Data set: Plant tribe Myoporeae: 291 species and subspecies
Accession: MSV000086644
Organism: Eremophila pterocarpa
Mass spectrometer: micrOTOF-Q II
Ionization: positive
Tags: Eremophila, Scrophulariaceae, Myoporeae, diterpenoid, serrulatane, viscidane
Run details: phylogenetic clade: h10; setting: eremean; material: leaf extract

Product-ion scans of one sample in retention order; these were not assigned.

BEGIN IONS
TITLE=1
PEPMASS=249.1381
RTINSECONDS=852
67.021 67
81.071 56
83.049 375
91.058 67
93.068 95
95.013 999
96.016 140
97.065 50
105.072 69
119.085 121
121.066 89
121.101 77
129.070 67
147.079 247
148.083 64
167.075 60
249.137 104
END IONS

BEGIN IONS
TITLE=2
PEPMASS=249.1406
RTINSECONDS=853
79.054 121
81.071 74
83.048 408
93.073 69
95.012 999
105.068 73
107.088 65
111.044 62
117.069 47
119.084 71
121.099 75
143.081 79
147.079 159
149.124 47
151.076 84
170.101 45
249.144 56
END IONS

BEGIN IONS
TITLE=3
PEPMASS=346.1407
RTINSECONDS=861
83.049 999
93.070 90
95.058 46
95.082 57
105.068 73
111.046 86
115.021 99
119.088 199
121.063 46
121.106 46
137.100 80
147.081 95
149.101 49
150.113 54
151.082 88
163.028 81
165.096 100
175.074 230
176.083 65
193.083 372
211.099 160
281.123 144
END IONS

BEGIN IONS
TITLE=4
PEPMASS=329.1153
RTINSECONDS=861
79.053 82
81.068 71
83.049 999
91.053 46
93.068 215
95.049 118
95.089 58
105.069 59
111.044 63
119.083 208
121.014 43
121.065 47
121.097 58
137.093 66
147.079 260
149.100 98
151.074 47
165.088 137
175.077 188
193.088 282
211.098 89
281.143 50
END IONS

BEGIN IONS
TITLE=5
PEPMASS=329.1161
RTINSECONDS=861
79.053 44
83.049 999
91.053 80
93.070 183
95.049 89
107.086 43
109.109 44
115.022 77
119.084 158
121.011 51
121.102 66
123.042 41
137.096 84
147.080 193
149.096 59
151.075 54
157.063 59
165.092 106
175.077 130
193.086 207
211.099 76
281.127 43
END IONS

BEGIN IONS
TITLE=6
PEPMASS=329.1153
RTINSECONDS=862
81.078 64
83.050 999
84.050 59
91.062 80
93.069 150
95.049 99
105.068 88
107.087 63
109.064 58
119.084 166
121.020 87
137.097 80
147.080 213
148.083 67
149.096 98
151.077 51
157.065 94
165.091 142
175.076 204
193.087 212
211.098 100
281.120 99
END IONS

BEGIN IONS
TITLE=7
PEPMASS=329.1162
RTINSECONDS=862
79.052 88
81.068 41
83.049 999
84.053 37
93.070 131
95.093 46
107.088 42
109.100 57
115.019 70
119.084 86
121.035 58
121.101 102
137.106 65
147.082 142
151.074 52
157.063 74
165.094 96
175.079 141
176.074 38
193.084 205
211.096 43
281.118 43
END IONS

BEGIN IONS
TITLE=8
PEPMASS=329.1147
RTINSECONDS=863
67.053 74
79.053 125
81.069 44
83.050 999
87.023 52
93.070 177
94.084 48
95.046 115
105.067 81
115.017 59
119.086 173
120.094 53
121.015 64
121.102 107
137.098 101
147.081 250
149.098 58
151.075 50
157.061 67
165.091 115
175.074 181
193.088 128
END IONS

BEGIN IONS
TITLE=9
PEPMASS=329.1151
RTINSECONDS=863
81.066 57
83.048 999
84.058 40
87.028 52
93.069 99
95.046 46
105.070 40
107.085 44
109.104 43
115.016 39
119.084 108
121.067 52
121.102 51
137.096 78
147.079 138
149.093 76
165.089 109
166.995 42
167.100 46
175.076 138
193.084 95
281.149 43
END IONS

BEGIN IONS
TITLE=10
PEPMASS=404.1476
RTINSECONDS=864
79.053 51
83.048 999
115.023 69
119.084 107
121.012 68
147.084 59
148.110 49
163.075 125
164.037 91
165.096 87
173.065 91
191.074 80
193.084 55
209.081 132
211.092 111
247.131 62
254.273 50
END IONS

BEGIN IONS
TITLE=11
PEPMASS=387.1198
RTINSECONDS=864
83.048 999
84.054 58
109.066 39
115.020 103
119.087 231
121.010 85
135.081 59
147.082 52
149.055 43
157.103 44
163.074 231
165.091 60
173.064 114
175.074 40
189.093 61
191.071 262
192.072 56
193.086 66
209.083 163
211.100 85
247.143 41
279.106 65
END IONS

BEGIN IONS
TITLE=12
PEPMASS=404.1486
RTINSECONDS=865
83.048 999
84.052 51
87.025 45
91.055 50
115.023 132
119.083 131
120.083 33
121.011 65
135.082 49
149.057 80
163.026 101
163.078 115
165.087 59
191.074 119
193.093 33
204.166 42
209.082 197
211.092 64
247.138 35
279.098 50
339.114 43
341.135 46
END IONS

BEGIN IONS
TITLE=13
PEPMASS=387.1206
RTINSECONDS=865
83.049 999
84.054 74
91.054 51
115.022 93
117.069 69
119.086 317
120.090 51
121.015 78
135.078 98
145.065 59
147.078 134
163.024 62
163.075 205
165.092 86
173.054 57
189.089 53
191.071 409
192.078 53
193.087 53
209.084 247
211.095 112
279.102 74
END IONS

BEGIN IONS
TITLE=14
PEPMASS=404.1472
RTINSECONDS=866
73.010 32
83.049 999
84.052 34
87.025 40
107.086 84
115.020 42
119.085 170
121.014 61
123.008 47
147.084 39
149.061 47
163.023 90
163.078 176
164.084 46
165.087 67
191.070 212
209.080 311
211.098 43
223.094 52
247.132 87
279.104 34
339.132 43
END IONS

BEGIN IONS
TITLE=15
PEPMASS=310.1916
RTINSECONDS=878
81.071 280
91.057 158
93.073 119
95.084 293
105.071 153
107.083 172
109.099 126
119.087 180
123.043 166
131.084 999
132.089 102
133.102 197
139.077 102
145.104 321
147.076 151
149.096 110
159.077 281
165.093 213
177.091 817
187.147 110
191.111 202
233.154 355
END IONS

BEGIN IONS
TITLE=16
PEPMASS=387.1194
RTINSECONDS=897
73.012 69
83.049 419
105.072 73
117.069 79
119.085 480
121.014 195
135.082 107
135.115 139
145.064 227
147.080 271
149.058 177
163.076 341
173.112 72
191.071 920
192.071 156
193.084 110
209.081 999
210.085 138
211.091 137
247.132 103
279.104 166
339.118 83
END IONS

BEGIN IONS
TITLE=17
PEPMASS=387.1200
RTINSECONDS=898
83.048 455
107.084 69
119.085 295
121.016 91
135.085 62
135.118 95
145.064 138
147.082 236
149.065 64
157.099 61
161.094 55
163.076 307
165.091 147
189.089 119
190.100 56
191.069 951
192.073 87
209.080 999
210.083 127
211.100 91
279.108 137
339.123 99
END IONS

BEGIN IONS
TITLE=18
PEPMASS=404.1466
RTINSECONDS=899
73.013 82
83.049 330
105.072 84
119.085 133
121.014 184
135.114 112
143.076 47
147.079 156
149.058 50
163.075 317
165.093 86
189.094 69
191.071 652
192.073 76
209.081 999
210.083 136
211.097 71
243.054 65
247.135 54
279.109 188
339.129 318
340.133 64
END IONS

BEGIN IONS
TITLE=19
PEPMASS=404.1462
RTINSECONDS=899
73.011 41
83.049 299
119.090 107
121.015 98
135.084 64
145.064 57
147.081 162
163.074 296
165.091 58
173.057 44
189.092 57
191.072 543
192.072 58
193.082 52
209.082 999
210.083 128
211.088 68
247.130 62
279.111 94
339.125 249
339.180 79
340.134 69
END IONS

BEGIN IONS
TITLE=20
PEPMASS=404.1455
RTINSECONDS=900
83.048 266
119.086 181
121.014 112
133.118 45
135.118 69
147.081 137
163.075 256
165.088 99
183.078 51
189.098 65
191.070 685
192.074 68
193.081 70
209.082 999
210.087 78
211.099 108
229.123 83
247.141 86
279.101 175
339.127 298
340.148 74
341.132 56
END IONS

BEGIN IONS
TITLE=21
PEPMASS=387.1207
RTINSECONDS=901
83.049 702
105.070 120
107.085 183
119.087 509
121.016 107
135.079 193
135.121 134
145.066 193
147.081 353
163.074 708
164.080 96
165.093 160
189.094 115
191.071 979
192.073 175
193.088 241
194.107 96
209.082 999
210.091 103
211.096 518
279.101 261
339.128 140
END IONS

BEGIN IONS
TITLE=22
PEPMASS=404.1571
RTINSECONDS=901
73.010 73
83.049 238
93.073 71
117.070 84
119.088 158
121.022 86
135.116 64
147.079 114
163.074 218
165.095 110
189.091 142
191.070 546
192.072 70
193.085 152
209.082 999
210.084 70
211.092 376
213.128 58
229.125 63
247.134 58
279.106 148
339.129 230
END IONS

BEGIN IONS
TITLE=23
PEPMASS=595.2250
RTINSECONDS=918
83.048 218
167.072 999
168.081 68
185.071 53
265.145 327
266.149 82
300.142 47
313.083 92
333.121 47
END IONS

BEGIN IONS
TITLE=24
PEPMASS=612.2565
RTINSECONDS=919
83.048 117
165.117 58
167.069 999
167.150 52
168.073 103
247.148 63
265.144 459
266.152 63
281.701 43
297.112 55
313.094 125
331.096 130
595.257 47
596.245 61
605.346 40
END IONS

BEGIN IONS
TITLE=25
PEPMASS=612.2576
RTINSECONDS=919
83.048 48
165.090 36
167.070 999
168.075 102
181.123 34
189.042 36
247.140 54
265.144 690
265.260 33
266.151 140
267.154 64
297.119 53
313.091 77
314.097 54
331.095 69
331.138 44
509.248 35
577.218 46
595.235 152
596.242 72
END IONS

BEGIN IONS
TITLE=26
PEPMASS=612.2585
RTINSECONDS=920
83.052 88
167.071 999
168.075 110
229.111 34
247.133 101
265.143 650
266.148 110
295.085 39
297.121 38
313.093 110
331.110 49
595.242 65
595.268 69
596.252 36
END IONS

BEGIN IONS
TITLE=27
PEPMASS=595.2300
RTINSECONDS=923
83.048 70
165.089 31
167.071 999
168.073 115
265.143 287
266.147 42
313.093 81
331.107 31
END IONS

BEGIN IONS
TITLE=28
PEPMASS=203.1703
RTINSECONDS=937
67.056 121
69.071 52
79.050 71
81.071 150
91.055 162
93.070 166
95.084 333
105.070 999
106.075 62
107.090 92
108.084 62
109.099 69
119.087 387
121.104 161
131.084 96
133.102 448
145.103 79
146.107 95
147.117 254
148.123 64
161.133 119
163.151 52
END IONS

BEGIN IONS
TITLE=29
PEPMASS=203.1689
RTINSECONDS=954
67.055 261
69.070 141
79.053 241
81.069 248
91.055 386
93.068 413
95.086 412
105.070 999
106.072 97
107.086 313
109.101 229
117.069 82
119.085 446
121.102 150
123.118 78
131.084 103
133.100 348
135.118 70
145.101 108
147.117 553
161.131 172
175.148 97
END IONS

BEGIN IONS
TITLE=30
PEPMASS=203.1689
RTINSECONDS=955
67.054 170
69.069 129
79.054 165
81.070 286
91.055 430
93.070 349
95.085 361
105.070 999
106.074 98
107.086 291
109.100 198
119.086 521
120.091 60
121.101 146
123.118 82
131.086 137
133.101 352
135.117 76
145.103 106
147.116 476
159.117 69
161.133 166
END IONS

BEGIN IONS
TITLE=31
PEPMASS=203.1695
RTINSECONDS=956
67.054 188
69.070 87
77.038 65
79.054 187
81.069 264
91.054 399
92.057 53
93.070 207
95.086 278
105.070 999
106.072 105
107.085 211
109.101 194
117.070 56
119.086 438
121.102 142
131.084 108
133.101 334
145.102 82
147.116 512
159.117 61
161.132 127
END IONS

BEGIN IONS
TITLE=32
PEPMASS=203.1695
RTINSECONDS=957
67.054 199
69.069 116
77.037 53
79.054 184
81.070 296
91.054 433
93.070 231
95.086 293
105.070 999
106.073 82
107.085 197
109.102 175
119.085 543
121.102 138
131.085 86
133.101 436
134.104 48
135.116 55
145.100 126
147.117 502
148.121 76
161.132 122
END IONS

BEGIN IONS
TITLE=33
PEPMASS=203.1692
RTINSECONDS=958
67.054 160
69.069 110
79.055 152
81.069 290
91.055 366
93.070 219
95.086 281
105.070 999
106.074 70
107.086 187
109.100 172
117.069 64
119.086 507
121.099 122
131.085 92
133.101 411
134.105 56
145.101 104
147.117 503
148.121 60
160.123 64
161.133 143
END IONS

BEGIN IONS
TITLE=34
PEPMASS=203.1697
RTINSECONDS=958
67.054 197
69.070 102
77.039 53
79.054 143
81.070 228
91.054 341
93.070 188
95.085 245
105.070 999
106.074 73
107.085 202
109.101 150
119.086 450
120.089 59
121.101 127
131.086 74
133.102 424
135.115 45
145.101 124
147.117 479
148.121 54
161.132 140
END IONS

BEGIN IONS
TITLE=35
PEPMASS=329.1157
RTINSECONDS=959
79.054 61
81.034 40
81.070 110
83.050 168
87.025 81
95.013 301
97.068 37
107.051 35
115.044 39
119.087 63
121.013 62
121.097 76
125.062 148
129.072 51
147.080 999
148.086 169
149.095 114
163.020 63
175.069 77
193.088 69
206.201 43
251.136 37
END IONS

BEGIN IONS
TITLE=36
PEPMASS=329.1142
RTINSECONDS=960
79.050 31
81.069 79
83.049 197
84.052 36
87.025 79
95.013 297
115.023 44
119.085 51
121.017 51
121.100 89
125.060 145
129.067 50
147.080 999
148.083 76
149.097 161
175.074 42
193.087 122
END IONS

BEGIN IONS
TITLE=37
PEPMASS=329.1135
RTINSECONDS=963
73.012 95
79.052 53
81.069 74
83.049 266
87.024 74
95.012 345
97.064 45
107.046 56
115.019 41
119.086 60
121.017 45
121.099 145
125.059 92
129.069 35
147.079 999
148.087 95
149.096 150
151.076 66
165.088 41
175.075 105
193.086 118
325.747 34
END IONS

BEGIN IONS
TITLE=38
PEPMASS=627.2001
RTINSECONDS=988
79.054 50
83.048 72
99.076 80
142.103 43
165.091 44
167.069 999
168.071 132
183.094 50
191.064 76
195.043 47
200.121 53
209.079 59
231.014 43
240.162 45
247.129 65
265.145 204
266.146 64
329.094 43
363.083 107
461.149 78
627.205 64
END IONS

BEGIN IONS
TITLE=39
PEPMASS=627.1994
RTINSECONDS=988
83.051 161
99.080 48
121.065 41
125.056 96
137.069 56
149.058 52
163.074 54
165.092 78
167.071 999
168.071 96
191.068 40
247.138 38
248.132 43
249.132 40
265.144 378
266.150 49
311.062 49
363.066 78
363.126 61
424.108 45
461.175 41
627.191 59
END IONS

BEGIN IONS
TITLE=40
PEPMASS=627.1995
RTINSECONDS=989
83.050 93
165.094 36
167.069 999
168.075 138
209.080 48
247.132 48
265.146 320
266.147 74
329.086 49
363.082 98
364.075 50
461.143 34
627.203 49
END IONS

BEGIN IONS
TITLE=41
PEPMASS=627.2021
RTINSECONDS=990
83.048 90
99.079 46
121.062 31
139.075 47
167.070 999
168.074 80
247.133 65
265.142 367
265.225 35
266.143 40
329.095 41
363.070 110
403.106 38
627.211 43
END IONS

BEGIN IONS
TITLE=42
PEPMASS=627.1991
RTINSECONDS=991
79.054 44
83.048 112
149.058 34
165.092 62
167.070 999
168.073 92
209.081 39
247.134 64
265.146 317
266.142 82
329.087 38
363.077 71
364.076 44
461.163 36
END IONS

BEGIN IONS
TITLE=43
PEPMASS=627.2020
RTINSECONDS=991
79.054 36
83.048 97
121.067 30
149.060 42
165.089 70
167.069 999
167.136 39
168.073 121
209.079 65
247.132 108
265.144 379
266.144 77
297.120 44
311.071 53
329.089 46
345.060 30
363.077 148
365.066 41
403.106 35
461.166 32
627.204 57
END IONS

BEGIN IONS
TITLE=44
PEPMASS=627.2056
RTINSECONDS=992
83.048 122
99.079 35
165.091 35
167.070 999
168.073 103
209.093 30
247.136 85
265.147 251
266.147 63
363.074 114
403.106 42
627.198 46
END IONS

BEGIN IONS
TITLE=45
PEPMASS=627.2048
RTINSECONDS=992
83.049 136
121.064 31
163.078 39
165.088 55
167.071 999
168.073 123
191.063 39
209.074 39
247.131 68
265.145 270
266.149 74
329.082 34
345.064 41
363.075 119
403.110 41
461.155 32
627.212 51
END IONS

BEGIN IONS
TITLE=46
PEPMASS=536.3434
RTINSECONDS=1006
83.045 99
85.065 69
167.070 999
168.074 65
235.176 80
249.165 90
253.181 699
254.183 167
271.190 547
272.189 67
407.039 57
END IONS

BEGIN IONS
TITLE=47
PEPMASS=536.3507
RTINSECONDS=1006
85.066 69
167.069 999
168.081 65
185.179 67
223.168 52
249.142 80
253.181 715
254.188 174
271.192 727
271.258 80
272.202 123
END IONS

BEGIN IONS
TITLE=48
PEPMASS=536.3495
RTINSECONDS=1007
85.063 64
93.067 57
125.060 60
129.054 50
167.070 999
168.077 160
205.195 59
224.179 51
235.176 67
249.149 59
253.178 687
254.184 230
271.193 720
272.188 117
334.014 44
419.227 43
END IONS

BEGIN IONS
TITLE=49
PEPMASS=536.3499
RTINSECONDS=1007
83.049 65
85.065 76
107.089 56
133.107 41
151.113 68
167.070 999
168.073 171
175.149 37
224.167 54
235.170 54
253.180 642
254.182 131
254.304 41
271.188 825
272.189 127
287.161 37
END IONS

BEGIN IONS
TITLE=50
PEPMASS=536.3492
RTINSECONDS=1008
79.055 50
83.046 47
86.077 59
127.104 39
151.108 40
151.150 37
167.070 999
168.072 73
235.171 112
236.167 50
249.144 39
253.177 763
254.179 123
271.190 988
272.196 183
END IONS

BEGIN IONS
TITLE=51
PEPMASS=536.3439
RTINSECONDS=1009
93.069 44
107.065 48
123.116 44
167.068 999
168.072 79
168.102 69
169.074 57
207.170 49
235.163 85
249.147 62
253.179 617
254.178 163
271.190 756
272.190 190
END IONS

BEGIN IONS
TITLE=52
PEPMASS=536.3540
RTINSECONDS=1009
79.052 56
85.065 61
93.081 52
121.063 63
123.116 49
135.111 48
167.071 999
168.076 112
169.086 52
179.128 64
201.162 54
223.166 55
224.165 51
235.171 138
249.138 76
253.177 715
253.259 67
254.189 152
271.191 717
272.194 103
273.181 66
END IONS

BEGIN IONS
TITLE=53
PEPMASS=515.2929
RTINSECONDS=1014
79.057 44
83.049 64
123.132 36
125.068 36
135.151 41
167.073 999
168.076 163
169.081 40
205.204 34
233.148 50
247.124 38
249.151 140
END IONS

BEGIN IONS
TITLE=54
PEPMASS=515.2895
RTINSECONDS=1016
79.053 36
167.070 999
168.073 133
249.146 110
END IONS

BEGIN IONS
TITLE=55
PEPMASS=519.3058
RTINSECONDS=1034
81.071 106
83.085 80
95.088 84
109.102 74
123.118 118
135.112 87
135.133 83
137.134 159
149.133 329
150.133 62
167.069 462
168.073 95
179.105 85
205.192 999
206.199 271
217.181 47
235.170 104
249.149 41
END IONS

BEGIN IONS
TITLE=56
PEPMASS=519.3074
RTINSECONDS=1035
71.086 55
81.068 70
95.085 113
97.107 54
109.101 229
121.101 97
123.118 87
135.137 55
149.137 561
150.136 68
167.070 723
168.070 153
179.103 94
189.167 97
205.195 999
206.200 290
206.243 55
217.165 70
235.170 166
249.143 92
358.828 56
END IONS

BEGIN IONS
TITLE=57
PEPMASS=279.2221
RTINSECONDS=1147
65.041 70
67.053 572
79.054 81
81.070 999
83.048 66
83.086 127
93.070 198
95.086 589
97.105 67
107.085 87
109.102 241
111.120 51
121.103 75
123.117 74
145.102 51
147.123 92
END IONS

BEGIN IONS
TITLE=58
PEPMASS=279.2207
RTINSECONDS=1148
67.054 589
69.070 137
79.055 134
81.069 999
82.073 58
83.047 58
93.075 58
95.085 622
107.084 98
109.100 465
123.117 274
131.087 48
135.117 80
137.133 80
147.118 52
159.134 52
END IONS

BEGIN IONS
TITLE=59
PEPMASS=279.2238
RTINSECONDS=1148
57.067 49
67.054 680
79.053 89
81.069 999
82.073 44
83.085 59
93.071 78
95.087 635
96.091 63
109.101 449
119.084 53
123.120 121
135.080 68
137.128 59
147.117 43
163.171 48
END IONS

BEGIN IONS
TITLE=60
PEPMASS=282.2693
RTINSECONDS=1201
67.052 157
69.069 999
71.084 317
72.080 113
81.069 357
83.048 153
83.085 774
85.100 189
86.060 212
93.072 220
95.085 337
97.065 335
97.102 617
100.077 305
107.084 182
109.101 162
111.079 294
111.114 159
114.092 204
121.101 284
128.110 143
135.114 249
END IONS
